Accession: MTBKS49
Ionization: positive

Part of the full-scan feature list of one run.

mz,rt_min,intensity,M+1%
133.976,4.01,4.2e1,-
757.228,4.04,8.4e1,-
142.989,4.04,4.7e1,-
125.966,4.05,6.4e1,-
149.934,4.06,7.0e1,-
149.025,4.06,3.4e1,-
147.936,4.07,8.2e1,-
177.055,4.07,4.5e1,-
119.961,4.07,3.1e1,-
186.980,4.08,7.6e1,-
382.840,4.08,3.2e1,-
140.993,4.08,9.4e1,-
283.010,4.08,3.5e1,-
175.029,4.08,3.4e1,-
169.040,4.09,8.3e1,-
229.050,4.09,5.4e1,-
200.093,4.10,8.1e1,-
319.116,4.10,6.3e1,-
104.035,4.10,4.2e1,-
170.040,4.10,4.1e1,-
156.993,4.11,4.6e1,-
297.083,4.11,4.3e1,-
354.120,4.11,4.1e1,-
207.064,4.11,3.2e1,-
665.146,4.12,7.1e1,-
600.088,4.12,6.0e1,-
661.129,4.12,3.9e1,-
326.064,4.13,1.1e2,-
233.971,4.13,9.7e1,-
384.005,4.13,3.5e1,-
325.055,4.14,1.1e2,-
426.015,4.14,8.3e1,-
340.997,4.14,8.0e1,-
161.025,4.14,7.6e1,-
421.009,4.14,7.1e1,-
425.012,4.14,6.9e1,-
164.022,4.14,6.5e1,-
349.052,4.14,5.7e1,-
463.025,4.14,5.2e1,-
105.037,4.14,3.4e1,-
382.993,4.19,9.5e1,-
236.284,4.19,7.3e1,-
489.034,4.19,5.5e1,26
384.990,4.19,5.1e1,-
287.058,4.19,3.4e1,-
160.074,4.19,3.0e1,-
973.218,4.20,1.1e2,-
513.067,4.20,6.5e1,-
487.102,4.20,5.5e1,-
623.126,4.20,5.0e1,-
127.039,4.21,1.2e2,-
418.057,4.21,1.1e2,-
380.050,4.21,9.8e1,-
377.057,4.21,9.7e1,-
304.980,4.21,8.7e1,-
361.089,4.21,7.8e1,-
322.991,4.21,7.5e1,-
290.082,4.21,6.9e1,-
376.044,4.21,6.2e1,-
262.972,4.21,6.0e1,-
210.541,4.21,6.0e1,-
420.075,4.21,5.8e1,-
109.030,4.21,5.2e1,-
483.064,4.21,5.2e1,-
977.179,4.21,4.4e1,-
301.972,4.21,3.9e1,-
324.993,4.21,3.2e1,-
190.026,4.22,7.3e1,-
372.052,4.22,3.8e1,-
191.027,4.22,3.1e1,-
516.185,4.23,4.4e1,-
141.960,4.25,1.0e2,-
130.968,4.25,4.6e1,-
177.055,4.27,5.6e1,-
126.970,4.27,3.8e1,-
251.094,4.27,3.5e1,-
114.960,4.28,5.5e1,-
344.154,4.28,3.8e1,-
140.996,4.29,9.0e1,-
100.961,4.29,3.3e1,-
137.964,4.30,6.4e1,-
297.080,4.30,3.8e1,-
281.050,4.30,3.1e1,-
741.231,4.31,9.3e1,39
489.129,4.31,6.8e1,-
189.128,4.32,3.7e1,-
186.971,4.33,1.2e2,-
141.985,4.35,3.8e1,-
154.968,4.35,8.3e1,-
147.937,4.35,7.0e1,-
138.980,4.37,1.2e2,-
383.840,4.40,4.6e1,-
333.095,4.41,6.7e1,-
178.086,4.41,5.7e1,-
382.842,4.41,4.4e1,-
186.970,4.45,1.3e2,-
535.001,4.46,6.2e1,-
133.976,4.46,5.2e1,-
160.076,4.46,1.1e2,-
140.993,4.47,1.1e2,-
176.964,4.47,3.5e1,-
741.227,4.48,6.6e1,43
440.114,4.48,6.0e1,-
225.148,4.49,1.2e2,-
189.127,4.49,7.6e1,-
181.122,4.49,3.2e1,-
235.182,4.49,3.1e1,-
139.988,4.50,7.0e1,-
142.990,4.50,5.7e1,-
182.964,4.51,6.9e1,-
125.966,4.51,6.6e1,-
363.141,4.54,9.9e1,-
674.119,4.54,8.4e1,-
381.106,4.54,7.8e1,-
163.134,4.54,7.7e1,-
683.102,4.54,6.4e1,-
635.098,4.54,4.4e1,-
601.148,4.54,4.4e1,-
356.227,4.54,3.9e1,-
1067.205,4.55,8.9e1,-
694.134,4.55,8.5e1,-
342.209,4.55,8.1e1,-
287.055,4.55,7.8e1,-
632.084,4.55,7.5e1,47
534.058,4.55,6.1e1,-
1064.198,4.55,4.7e1,50
1216.270,4.55,3.3e1,-
719.135,4.56,3.4e1,-
116.963,4.57,3.3e1,-
520.198,4.59,5.7e1,-
178.991,4.59,5.5e1,-
311.130,4.59,3.2e1,-
139.990,4.60,6.6e1,-
358.141,4.60,3.2e1,-
140.996,4.61,8.7e1,-
219.102,4.63,1.2e2,-
625.150,4.63,4.7e1,-
149.026,4.63,4.6e1,-
100.960,4.63,3.3e1,-
783.315,4.65,1.3e2,34
119.959,4.65,3.5e1,-
603.206,4.65,3.4e1,-
139.988,4.66,6.6e1,-
137.965,4.68,6.0e1,-
140.997,4.69,7.3e1,-
344.992,4.70,3.5e1,-
305.974,4.71,6.3e1,-
349.999,4.71,4.5e1,-
788.282,4.72,3.2e1,-
489.139,4.74,7.9e1,-
369.189,4.74,5.3e1,-
337.107,4.74,4.2e1,-
564.071,4.74,3.9e1,-
141.989,4.74,3.3e1,-
384.839,4.74,3.0e1,-
563.070,4.74,1.2e2,32
177.055,4.74,8.2e1,-
373.131,4.74,7.1e1,-
325.109,4.74,7.0e1,-
409.183,4.74,6.4e1,-
471.123,4.74,4.9e1,-
343.113,4.74,3.7e1,-
336.085,4.74,3.0e1,-
145.955,4.77,9.9e1,-
707.124,4.77,4.3e1,-
405.077,4.78,1.1e2,-
142.989,4.79,4.5e1,-
178.990,4.79,4.5e1,-
759.158,4.81,9.8e1,35
371.028,4.81,7.7e1,-
442.028,4.81,5.2e1,-
529.130,4.81,5.0e1,-
367.008,4.81,3.4e1,-
335.062,4.81,3.3e1,-
999.000,4.81,3.1e1,-
431.119,4.82,1.3e2,-
465.054,4.82,1.2e2,-
749.094,4.82,1.0e2,43
354.020,4.82,7.5e1,-
467.049,4.82,6.0e1,-
1147.206,4.82,5.7e1,-
1068.157,4.82,4.4e1,-
1061.132,4.83,1.3e2,-
663.118,4.83,1.3e2,67
545.122,4.83,8.9e1,-
687.169,4.83,8.4e1,-
623.071,4.83,8.0e1,-
147.934,4.83,7.4e1,-
1133.084,4.83,7.2e1,-
700.145,4.83,7.1e1,-
1131.105,4.83,6.9e1,-
147.045,4.83,6.8e1,-
987.216,4.83,6.7e1,-
732.088,4.83,6.5e1,-
1089.175,4.83,6.5e1,-
541.112,4.83,6.4e1,-
1045.199,4.83,6.3e1,-
699.204,4.83,6.3e1,-
380.049,4.83,6.2e1,-
1471.180,4.83,6.1e1,-
